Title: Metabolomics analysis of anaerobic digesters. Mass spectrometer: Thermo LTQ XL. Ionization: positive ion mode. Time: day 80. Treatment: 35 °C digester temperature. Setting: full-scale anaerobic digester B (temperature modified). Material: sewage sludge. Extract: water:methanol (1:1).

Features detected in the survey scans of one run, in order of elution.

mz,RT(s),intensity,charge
288.117,625,3.1e4,-
226.122,625,1.8e4,-
114.091,625,1.3e4,-
192.141,626,5.4e4,-
219.017,626,3.4e4,-
343.023,626,1.8e4,-
260.044,626,1.0e4,-
64.015,627,3.3e5,-
449.216,627,1.1e5,1
268.097,627,5.9e4,-
101.071,627,5.0e4,-
570.162,627,4.8e4,-
170.128,627,2.7e4,-
303.081,627,2.5e4,-
364.091,627,2.3e4,-
212.086,627,2.2e4,-
378.979,627,2.0e4,-
286.129,627,2.0e4,-
218.033,627,2.0e4,-
479.276,627,1.1e4,-
391.284,627,7.6e3,-
140.001,628,6.6e4,-
200.023,629,3.8e5,1
165.109,629,2.8e5,1
176.139,629,1.9e5,-
123.091,629,1.6e5,-
263.178,629,4.2e4,-
281.189,629,3.7e4,-
609.175,629,3.1e4,-
116.070,629,2.5e4,-
196.952,629,1.7e4,-
204.141,629,1.6e4,-
286.131,629,1.1e4,-
60.044,629,3.7e5,-
104.992,629,1.6e5,-
181.028,629,7.0e4,-
286.124,629,2.4e4,-
199.039,629,1.7e4,-
164.119,629,1.4e4,-
222.152,629,1.1e4,-
363.005,630,5.9e4,-
136.940,630,4.6e4,-
627.111,630,7.9e3,-
105.042,631,1.1e5,-
180.978,631,7.1e4,-
81.988,631,2.4e4,-
362.996,631,1.1e4,-
222.005,632,2.7e4,-
240.999,632,2.1e4,-
593.201,633,1.9e5,1
463.303,633,3.0e4,-
308.104,633,2.5e4,-
366.054,633,1.7e4,-
347.031,634,3.5e5,1
309.099,634,2.5e5,1
369.014,634,1.4e5,-
450.649,634,4.6e4,-
308.102,634,3.9e4,-
308.087,634,3.3e4,-
346.051,634,2.8e4,-
615.185,634,2.1e4,-
507.329,634,1.8e4,-
80.948,635,1.2e5,-
451.016,635,4.3e4,-
106.971,635,2.0e4,-
173.788,635,1.3e4,-
371.010,635,1.1e4,-
64.015,636,1.3e5,-
533.019,636,3.4e4,-
122.964,636,2.3e4,-
186.991,636,1.3e5,-
186.986,636,4.3e4,-
64.008,636,3.6e4,-
239.099,636,3.3e4,-
146.093,636,2.2e4,-
204.967,636,2.0e4,-
164.947,636,1.2e4,-
140.068,637,1.0e5,-
508.990,638,1.4e4,-
277.061,639,3.6e4,-
435.009,639,2.5e4,-
311.094,639,1.5e4,-
93.809,639,1.3e4,-
625.154,639,1.2e4,-
186.991,641,1.7e5,-
693.087,641,4.5e4,-
64.008,641,4.3e4,-
187.032,641,4.2e4,-
299.043,641,4.0e4,-
568.175,641,4.0e4,-
254.983,641,3.2e4,-
268.981,641,2.6e4,-
381.047,641,2.6e4,-
521.167,641,2.5e4,-
167.017,641,1.2e4,-
447.076,642,3.3e5,1
186.987,642,8.4e4,-
187.002,642,8.4e4,-
268.985,642,5.3e4,-
543.149,642,2.6e4,-
268.097,642,2.2e4,-
529.078,643,1.6e5,1
82.026,643,9.7e4,-
611.081,643,9.0e4,-
268.991,643,8.9e4,-
499.186,643,4.0e4,-
65.012,643,2.5e4,-
186.958,643,5.2e4,-
186.985,643,4.4e4,-
240.103,643,2.9e4,-
269.062,643,2.7e4,-
268.935,643,2.4e4,-
104.743,643,1.8e4,-
413.085,643,1.6e4,-
375.250,643,1.6e4,-
187.007,644,4.7e4,-
64.013,644,2.8e4,-
268.973,644,2.4e4,-
239.110,645,4.8e4,-
268.976,645,4.1e4,-
283.047,645,2.4e4,-
106.045,645,2.0e4,-
226.988,646,5.0e4,-
353.006,646,4.3e4,-
88.075,646,4.3e4,-
64.011,646,2.2e4,-
105.242,646,1.3e4,-
186.992,647,3.7e5,-
268.986,647,5.1e4,-
269.010,647,5.1e4,-
325.072,647,2.6e4,-
164.029,647,2.0e4,-
761.019,648,5.0e4,-
326.957,648,3.4e4,-
172.979,648,1.4e4,-
268.992,649,1.2e5,-
269.005,649,1.0e5,-
351.008,649,5.3e4,-
350.992,649,2.9e4,-
680.018,649,2.6e4,-
330.060,650,2.5e4,-
597.009,650,2.3e5,-
186.921,650,5.4e4,-
187.069,651,5.7e4,-
413.085,651,1.9e4,-
268.992,652,1.0e5,-
269.012,652,5.0e4,-
162.951,652,4.3e4,-
331.079,652,3.4e4,-
419.277,652,2.9e4,-
74.096,652,2.4e4,-
679.015,654,1.0e5,-
187.004,654,5.6e4,-
165.010,654,3.0e4,-
186.991,655,2.5e5,-
516.010,655,9.6e4,-
166.016,655,7.8e4,-
598.013,655,5.0e4,-
325.073,655,5.0e4,-
82.945,655,3.8e4,-
330.064,655,1.8e4,-
194.504,655,1.6e4,-
287.116,656,4.3e4,-
186.978,656,3.0e4,-
104.961,657,1.2e5,-
595.198,657,2.7e4,-
254.982,657,1.6e4,-
308.103,658,2.4e4,-
142.938,659,2.3e5,-
82.026,659,1.1e5,-
408.960,659,4.5e4,-
374.963,659,3.6e4,-
268.097,659,2.6e4,-
452.635,659,2.1e4,-
164.920,660,2.7e5,-
328.926,660,1.3e5,-
80.948,660,1.2e5,-
187.001,660,1.2e5,-
269.007,660,7.5e4,-
88.075,660,4.5e4,-
492.932,660,3.9e4,-
574.935,660,2.9e4,-
186.999,661,1.7e5,-
64.030,662,5.2e4,-
65.012,662,3.1e4,-
120.519,662,1.4e4,-
246.923,663,1.4e5,-
410.929,663,5.6e4,-
326.067,665,3.7e4,-
268.977,665,3.0e4,-
268.988,665,3.0e4,-
414.077,665,2.1e4,-
183.965,665,1.6e4,-
105.117,665,1.5e4,-
147.022,665,1.3e4,-
287.116,666,6.0e4,-
292.959,666,4.2e4,-
106.971,666,2.6e4,-
246.951,667,4.0e4,-
269.012,668,2.6e4,-
61.310,668,2.6e4,-
187.010,668,2.0e4,-
106.045,668,1.9e4,-
284.073,668,1.4e4,-
173.788,669,2.2e4,-
66.148,669,2.2e4,-
64.023,669,1.6e4,-
64.019,669,1.4e4,-
494.083,670,1.2e5,1
244.954,670,1.1e5,-
287.116,670,8.6e4,-
162.950,670,6.0e4,-
594.204,670,3.6e4,-
198.185,670,2.2e4,-
268.102,670,1.8e4,-
93.809,670,1.6e4,-
375.251,670,1.5e4,-
60.044,671,3.6e5,-
254.982,671,2.1e4,-
99.360,671,1.9e4,-
166.106,671,1.8e4,-
260.927,671,1.4e4,-
590.993,671,1.2e4,-
62.981,672,3.0e4,-
156.042,672,1.7e4,-
268.993,673,9.6e4,-
82.026,673,8.6e4,-
105.007,673,5.6e4,-
576.086,673,5.1e4,-
308.089,673,4.2e4,-
165.016,673,3.2e4,-
269.011,673,2.8e4,-
186.958,673,2.2e4,-
186.983,673,2.0e4,-
286.118,674,3.8e4,-
186.977,674,2.9e4,-
164.029,674,1.8e4,-
82.945,675,3.4e4,-
64.008,675,2.8e4,-
64.023,675,2.6e4,-
490.963,675,2.0e4,-
80.948,676,1.4e5,-
226.988,676,5.8e4,-
128.953,676,5.2e4,-
508.989,676,2.7e4,-
484.123,676,1.4e4,-
262.981,676,1.0e5,-
450.649,676,8.1e4,2
598.014,676,1.7e4,-
464.125,676,1.6e4,-
81.987,677,2.9e4,-
483.622,678,3.4e4,-
287.116,679,1.1e5,-
242.284,679,3.3e4,-
64.023,679,3.0e4,-
595.197,679,2.5e4,-
269.012,679,2.4e4,-
391.096,679,1.3e4,-
331.081,680,5.5e4,-
106.996,680,3.1e4,-
285.975,680,2.8e4,-
158.996,681,1.3e4,-
463.626,682,3.2e4,-
413.085,682,2.6e4,-
458.636,682,2.1e4,-
308.089,683,3.2e4,-
530.980,683,2.8e4,-
344.984,683,1.0e5,-
453.135,683,2.4e4,-
311.093,683,1.3e4,-
104.994,684,2.3e5,-
391.103,684,3.7e4,-
308.104,684,3.2e4,-
156.042,684,2.5e4,-
524.623,684,2.2e4,-
165.016,684,1.8e4,-
426.987,685,4.1e4,-
219.017,685,2.4e4,-
299.043,685,1.4e4,-
136.940,686,6.8e4,-
74.096,686,3.8e4,-
122.964,686,3.8e4,-
597.172,686,2.8e4,-
498.253,686,2.7e4,-
286.120,686,2.2e4,-
194.502,686,1.8e4,-
288.117,686,1.7e4,-
320.094,687,2.7e4,-
326.067,688,4.7e4,-
66.148,688,1.5e4,-
170.128,688,1.5e4,-
287.116,689,1.4e5,-
452.634,689,4.7e4,-
104.976,689,4.6e4,-
491.609,689,2.0e4,-
240.109,689,1.8e4,-
198.185,689,1.6e4,-
390.099,690,2.2e5,-
464.625,690,1.6e4,-
286.970,690,3.9e4,-
106.971,690,2.9e4,-
495.086,690,2.3e4,-
464.126,691,1.7e4,-
82.945,692,3.4e4,-
80.993,692,1.0e4,-
510.057,693,2.8e4,-
453.082,693,2.7e4,-
121.974,693,1.9e4,-
289.113,693,1.7e4,-
412.080,694,2.5e5,-
366.975,694,1.4e5,-
218.943,694,7.7e4,-
326.067,694,6.5e4,-
448.978,694,5.4e4,-
123.092,694,2.9e4,-
286.105,694,2.4e4,-
268.103,694,2.0e4,-
201.026,694,1.7e4,-
287.116,695,1.3e5,-
242.284,695,6.3e4,-
406.072,695,6.3e4,-
310.099,695,3.3e4,-
106.996,695,2.6e4,-
392.095,695,2.4e4,-
471.611,695,2.2e4,-
213.090,695,1.3e4,-
496.079,695,1.1e4,-
204.967,696,4.4e4,-
615.183,696,3.3e4,-
597.013,696,1.6e4,-
80.947,697,9.2e4,-
367.978,697,1.5e4,-
631.157,697,1.3e4,-
428.054,697,4.1e4,-
330.060,697,2.9e4,-
382.949,697,2.1e4,-
242.961,697,1.5e4,-
484.124,697,1.5e4,-
309.098,699,2.5e5,-
593.201,699,1.6e5,-
325.072,699,9.9e4,-
346.051,699,9.8e4,-
203.972,699,2.6e4,-
218.033,699,1.7e4,-
597.172,700,3.0e4,-
204.141,700,2.8e4,-
144.927,700,1.6e4,-
240.109,700,1.5e4,-
222.152,700,1.3e4,-
609.175,701,6.2e4,1
371.079,701,2.4e4,-
101.071,701,1.7e4,-
287.116,702,1.7e5,-
310.092,702,1.6e5,-
326.067,702,6.5e4,-
413.078,702,1.3e4,-
199.039,702,1.2e4,-
158.912,702,9.8e3,-
88.075,704,6.4e4,-
458.636,704,3.1e4,-
453.135,704,1.8e4,-
326.067,704,7.2e4,-
508.990,704,2.1e4,-
451.646,704,2.0e4,-
286.122,704,1.8e4,-
269.098,704,1.4e4,-
594.204,705,4.0e4,-
324.076,705,1.7e4,-
106.045,705,7.9e3,-
268.098,706,3.8e4,-
308.090,707,4.2e4,-
186.992,707,3.8e4,-
463.305,707,1.8e4,-
194.500,707,1.3e4,-
240.015,708,8.9e3,-
611.172,709,1.2e4,-
300.946,710,6.0e4,-
260.927,710,3.1e4,-
277.061,710,2.1e4,-
288.117,710,2.1e4,-
220.941,710,1.9e4,-
308.933,710,1.4e4,-
443.625,710,1.4e4,-
60.044,711,4.0e5,-
217.061,711,1.2e5,-
325.072,711,8.6e4,-
122.964,711,7.8e4,-
180.987,711,7.1e4,-
239.043,711,3.8e4,-
138.938,711,3.7e4,-
360.958,711,3.2e4,-
212.106,711,2.9e4,-
255.017,711,2.7e4,-
375.250,711,2.1e4,-
106.996,711,1.4e4,-
392.095,711,1.4e4,-
112.895,711,1.3e4,-
286.254,711,1.1e4,-
326.067,711,6.0e4,-
285.975,711,2.0e4,-
